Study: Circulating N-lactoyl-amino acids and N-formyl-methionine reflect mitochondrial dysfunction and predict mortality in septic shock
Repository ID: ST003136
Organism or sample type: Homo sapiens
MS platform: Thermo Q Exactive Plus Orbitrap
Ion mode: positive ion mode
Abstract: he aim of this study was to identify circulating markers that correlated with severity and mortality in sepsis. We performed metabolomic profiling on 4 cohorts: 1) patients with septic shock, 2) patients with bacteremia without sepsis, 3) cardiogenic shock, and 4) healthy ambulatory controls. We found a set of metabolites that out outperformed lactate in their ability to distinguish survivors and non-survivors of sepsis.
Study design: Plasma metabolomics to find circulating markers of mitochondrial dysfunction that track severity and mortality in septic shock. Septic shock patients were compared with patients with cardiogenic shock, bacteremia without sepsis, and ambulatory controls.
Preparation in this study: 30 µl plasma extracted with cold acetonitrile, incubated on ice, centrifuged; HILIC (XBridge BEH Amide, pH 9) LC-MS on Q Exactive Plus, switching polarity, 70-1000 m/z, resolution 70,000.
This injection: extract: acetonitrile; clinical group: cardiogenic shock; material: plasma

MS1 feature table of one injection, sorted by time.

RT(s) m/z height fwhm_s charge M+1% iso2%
649 154.061 3.3e4 7 - - -
653 147.113 4.7e5 87 - - -
653 226.988 3.1e4 229 - - -
665 220.925 2.4e5 230 - - -
665 340.884 4.2e4 172 - - -
667 175.119 8.7e5 13 - - -
667 142.948 6.0e5 49 - - -
667 114.066 1.9e5 15 - - -
677 114.066 1.9e5 11 - - -
677 262.907 9.0e4 253 - - -
678 175.119 7.5e5 12 - - -
688 114.066 1.8e5 13 - - -
696 175.119 6.6e5 19 - - -
696 116.071 5.1e5 16 - - -
697 139.050 3.3e4 123 - - -
698 114.066 1.9e5 9 - - -
698 89.035 8.3e4 414 - - -
701 300.892 6.4e4 204 - - -
701 154.061 3.4e4 214 - - -
702 142.948 5.5e5 16 - - -
702 114.091 4.0e5 79 - - -
709 128.953 5.0e5 93 - - -
709 84.044 3.2e5 229 - - -
709 298.903 4.2e4 262 - - -
710 156.077 3.3e5 136 - - -
710 114.066 1.7e5 9 - - -
722 142.948 4.9e5 75 - - -
725 114.066 1.7e5 9 - - -
726 122.081 7.2e5 29 - - -
727 188.176 4.2e4 45 - - -
733 114.066 1.7e5 9 - - -
741 114.066 1.7e5 9 - - -
741 77.070 3.6e4 389 - - -
754 114.066 1.7e5 11 - - -
757 84.044 4.1e5 46 - - -
763 116.071 3.8e5 103 - - -
792 81.070 5.1e4 123 - - -
792 209.073 3.9e4 99 - - -
794 118.086 8.9e5 24 - - -
794 84.044 4.8e5 40 - - -
794 203.053 9.5e4 110 - - -
800 108.044 7.1e4 210 - - -
800 145.050 4.3e4 99 - - -
807 137.133 4.9e4 98 - - -
807 210.061 4.4e4 78 - - -
808 176.961 1.5e5 118 - - -
808 214.032 9.2e4 305 - - -
808 103.050 4.7e4 145 - - -
808 127.039 3.6e4 91 - - -
809 84.044 5.0e5 17 1 6 -
809 114.091 3.9e5 45 - - -
809 215.016 2.5e5 149 - - -
809 347.017 1.8e5 131 - - -
809 198.943 1.6e5 108 - - -
809 118.050 6.3e4 103 - - -
809 168.998 6.0e4 61 - - -
811 230.990 3.3e4 49 - - -
817 97.065 4.4e4 118 - - -
819 85.028 5.0e4 107 - - -
823 276.921 4.3e4 182 - - -
824 119.086 1.8e5 144 - - -
824 144.066 8.0e4 380 - - -
824 368.999 7.2e4 139 - - -
824 106.068 6.4e4 145 - - -
824 132.075 4.8e4 127 - - -
824 113.060 4.4e4 106 - - -
825 88.076 6.7e5 320 - - -
825 84.044 5.1e5 53 - - -
825 180.087 8.7e4 141 - - -
825 136.076 7.9e4 181 - - -
825 100.051 3.8e4 168 - - -
825 215.093 3.2e4 99 - - -
829 186.107 3.3e4 111 - - -
831 214.090 2.6e5 102 - - -
831 135.080 1.9e5 140 - - -
831 161.024 1.9e5 65 - - -
831 224.965 7.9e4 61 - - -
831 290.906 7.2e4 61 - - -
835 155.974 1.5e5 50 - - -
835 112.039 3.8e4 120 - - -
835 173.985 3.7e4 50 - - -
835 239.106 3.4e4 167 - - -
835 197.001 3.4e4 38 - - -
835 115.075 3.2e4 86 - - -
836 104.071 2.6e5 509 1 6 -
836 126.055 1.2e5 208 - - -
836 76.039 4.0e4 103 - - -
836 288.196 3.5e4 123 - - -
837 209.990 8.2e4 69 - - -
837 138.055 3.5e4 319 - - -
838 158.081 4.0e4 180 - - -
838 79.021 3.6e4 143 - - -
838 143.070 3.2e4 81 - - -
840 99.044 4.0e4 103 - - -
840 185.092 3.7e4 350 - - -
841 88.058 1.8e5 124 - - -
841 124.039 1.1e5 299 - - -
841 100.039 9.8e4 221 - - -
841 430.161 8.9e4 152 - - -
841 240.000 7.8e4 69 1 21 -
841 199.009 7.7e4 69 - - -
841 131.118 7.2e4 206 - - -
841 159.113 6.7e4 246 - - -
841 501.198 4.4e4 119 - - -
841 127.075 4.3e4 85 - - -
841 286.968 4.2e4 89 - - -
841 139.050 4.0e4 189 - - -
842 239.001 8.7e5 75 - - -
842 208.991 7.9e5 74 1 2 7
842 254.975 2.4e5 67 - - -
842 263.056 1.2e5 125 - - -
842 274.932 1.0e5 74 - - -
842 122.060 8.2e4 110 - - -
842 174.972 7.2e4 63 - - -
842 88.039 5.3e4 104 - - -
842 247.040 4.3e4 54 - - -
842 153.066 4.0e4 423 - - -
842 316.979 4.0e4 85 - - -
842 101.060 3.7e4 112 - - -
848 231.066 2.2e5 69 - - -
848 318.939 1.6e5 61 - - -
848 313.983 1.4e5 44 1 16 -
848 317.172 8.0e4 9 - - -
848 240.998 5.7e4 71 - - -
848 333.146 4.5e4 8 - - -
848 312.987 3.4e4 53 - - -
849 191.073 1.4e5 65 - - -
849 295.190 1.1e5 7 - - -
849 250.988 5.1e4 18 - - -
849 167.037 4.4e4 65 - - -
849 245.024 3.8e4 69 - - -
850 189.058 1.3e5 65 - - -
850 165.021 7.8e4 53 - - -
850 382.200 4.0e4 91 - - -
852 194.118 2.9e5 17 1 11 -
852 229.050 2.8e5 42 1 7 -
852 317.942 3.9e4 54 - - -
852 409.200 3.1e4 55 - - -
853 134.118 1.2e5 21 - - -
853 155.070 6.4e4 82 - - -
853 172.097 6.2e4 94 - - -
853 299.258 6.0e4 5 - - -
853 259.061 5.9e4 75 - - -
853 263.038 5.7e4 75 - - -
853 334.137 4.9e4 68 - - -
853 271.227 4.2e4 5 - - -
853 338.163 3.9e4 58 - - -
854 172.133 1.1e5 11 - - -
854 185.081 5.8e4 13 - - -
854 108.056 5.2e4 22 - - -
854 321.240 4.5e4 5 - - -
854 155.107 4.4e4 24 - - -
854 197.988 3.4e4 28 - - -
856 217.107 1.0e5 12 - - -
856 186.149 4.5e4 9 - - -
856 192.088 4.2e4 17 - - -
856 223.063 3.8e4 15 - - -
856 223.045 3.6e4 87 - - -
857 120.056 2.2e5 15 - - -
857 122.071 1.5e5 12 - - -
857 316.188 1.4e5 7 - - -
857 339.264 1.3e5 7 1 20 -
857 128.107 9.8e4 173 - - -
857 126.066 7.8e4 38 - - -
857 220.133 6.1e4 8 - - -
857 173.082 5.5e4 12 - - -
857 109.101 5.2e4 32 - - -
857 95.086 5.0e4 106 - - -
857 332.162 4.9e4 8 - - -
857 159.067 3.2e4 12 - - -
857 161.082 3.2e4 17 - - -
858 329.005 1.3e5 9 - - -
858 327.008 1.2e5 9 - - -
858 214.180 7.7e4 7 - - -
858 399.250 6.7e4 8 - - -
858 200.164 6.5e4 8 - - -
858 137.071 6.1e4 24 - - -
858 149.082 5.6e4 13 - - -
858 294.206 5.5e4 8 - - -
858 199.169 4.8e4 15 - - -
858 135.067 4.2e4 17 - - -
858 163.075 4.2e4 9 - - -
858 98.984 4.0e4 8 - - -
858 331.002 3.9e4 8 - - -
860 228.196 2.0e5 8 1 14 -
860 432.238 7.2e4 9 1 28 -
860 174.077 7.2e4 12 - - -
860 143.118 7.1e4 13 - - -
860 158.154 4.5e4 11 - - -
860 227.175 3.3e4 16 - - -
861 149.023 4.3e5 12 1 10 -
861 91.054 1.9e5 18 1 10 -
861 279.159 1.5e5 11 1 17 -
861 205.086 1.2e5 12 - - -
861 415.211 1.1e5 9 1 26 -
861 134.071 9.8e4 16 - - -
861 288.253 8.1e4 12 - - -
861 258.243 6.3e4 8 - - -
861 473.264 5.0e4 9 - - -
861 188.176 4.4e4 41 - - -
861 179.118 3.9e4 11 - - -
861 218.936 3.4e4 114 - - -
862 290.269 6.0e5 9 1 17 -
862 313.143 3.9e5 13 1 22 -
862 262.238 9.6e4 9 - - -
862 228.232 5.5e4 36 - - -
862 358.201 4.4e4 9 - - -
862 353.266 3.1e4 9 - - -
864 256.263 7.9e4 9 - - -
864 282.279 6.5e4 8 - - -
864 318.300 6.1e4 8 - - -
865 297.022 3.9e4 90 - - -
866 125.107 1.3e5 9 - - -
866 758.569 5.9e4 8 - - -
866 288.004 5.0e4 38 - - -
866 782.569 4.8e4 8 1 45 -
866 217.083 3.6e4 16 - - -
866 198.185 3.3e4 13 - - -
869 111.092 1.5e5 49 - - -
869 258.279 8.6e4 9 - - -
869 172.169 4.1e4 7 - - -
870 122.096 6.6e5 8 1 9 -
870 142.123 9.5e4 22 - - -
870 156.138 4.6e4 17 - - -
871 278.903 5.1e4 92 - - -
873 274.274 6.0e4 7 - - -
874 246.243 1.5e5 7 1 17 -
874 353.027 4.6e4 37 - - -
874 361.019 4.4e4 42 - - -
875 337.049 5.8e4 34 1 23 -
877 218.211 3.7e4 8 - - -
877 302.940 3.4e4 102 - - -
878 139.123 8.1e4 21 - - -
878 115.123 4.9e4 47 - - -
881 346.310 1.1e5 8 - - -
881 261.076 5.1e4 123 - - -
882 88.076 8.4e5 55 - - -
882 317.056 3.1e5 57 1 11 4
882 304.300 1.9e5 9 1 22 -
882 281.048 1.4e5 79 - - -
882 339.038 1.2e5 45 1 12 -
882 348.326 1.2e5 7 1 26 -
882 315.068 1.1e5 39 1 16 -
882 396.916 7.8e4 53 1 26 -
882 219.174 5.7e4 7 - - -
882 400.887 5.6e4 61 - - -
882 330.098 5.5e4 87 - - -
882 375.098 4.5e4 67 - - -
882 304.899 4.4e4 63 - - -
882 360.127 3.5e4 58 - - -
882 457.161 3.4e4 103 - - -
882 242.973 3.2e4 41 - - -
883 113.107 5.8e4 57 - - -
883 242.284 3.8e4 8 - - -
883 332.331 3.4e4 13 - - -
885 230.248 3.0e5 8 1 18 -
886 359.124 2.1e5 74 - - -
886 224.095 8.5e4 55 - - -
886 270.279 4.3e4 7 - - -
886 382.877 3.9e4 66 - - -
886 194.102 3.4e4 169 - - -
886 355.011 3.2e4 72 - - -
887 289.071 8.8e4 83 - - -
887 266.106 6.2e4 83 - - -
887 272.295 3.5e4 8 - - -
889 202.216 1.2e5 7 - - -
890 337.142 1.7e5 136 - - -
890 391.960 7.1e4 49 - - -
890 278.106 3.6e4 66 - - -
890 226.107 3.5e4 82 - - -
890 174.185 3.4e4 10 - - -
891 386.124 8.9e4 68 - - -
891 288.087 5.9e4 78 - - -
893 364.142 6.3e4 86 1 21 -
893 346.131 4.0e4 90 - - -
894 75.055 4.8e5 99 - - -
894 275.094 5.7e4 78 - - -
895 408.180 4.8e4 136 - - -
896 191.154 1.3e5 16 1 15 -
898 165.139 7.8e4 9 - - -
898 243.134 7.1e4 83 - - -
898 312.155 4.1e4 49 - - -
898 290.105 3.8e4 53 - - -
899 310.131 4.4e4 80 - - -
899 248.095 3.2e4 49 - - -
902 120.081 2.3e5 12 1 8 -
902 177.139 1.9e5 11 1 10 -
902 185.165 3.8e4 7 - - -
903 137.107 2.2e5 14 1 8 -
906 118.123 4.1e5 421 - - -
906 74.096 3.4e5 434 - - -
906 136.062 8.7e4 519 - - -
906 322.910 7.3e4 71 - - -
907 146.980 7.3e4 49 - - -
907 136.112 4.5e4 7 - - -
907 338.884 3.1e4 49 - - -
908 144.982 1.6e5 80 - - -
908 346.946 3.3e4 61 - - -
910 265.116 4.5e4 49 - - -
910 518.900 4.1e4 43 1 32 -
911 302.982 3.2e4 62 - - -
914 700.627 7.2e4 21 1 46 12
914 360.985 5.7e4 63 1 19 -
914 513.945 3.6e4 40 - - -
923 118.123 4.4e5 20 - - -
923 758.569 1.9e5 16 1 49 -
923 786.600 6.5e4 19 1 53 18
923 876.801 4.6e4 17 - - -
923 165.139 3.6e4 8 - - -
924 782.569 1.4e5 16 1 55 -
924 230.140 6.1e4 21 - - -
924 810.600 5.4e4 16 1 51 -
924 808.583 4.4e4 15 1 52 -
924 115.095 4.0e4 76 - - -
925 100.112 4.6e5 36 1 7 -
925 104.107 1.0e5 15 - - -
925 784.584 7.2e4 16 1 49 -
925 806.569 4.8e4 16 1 58 -
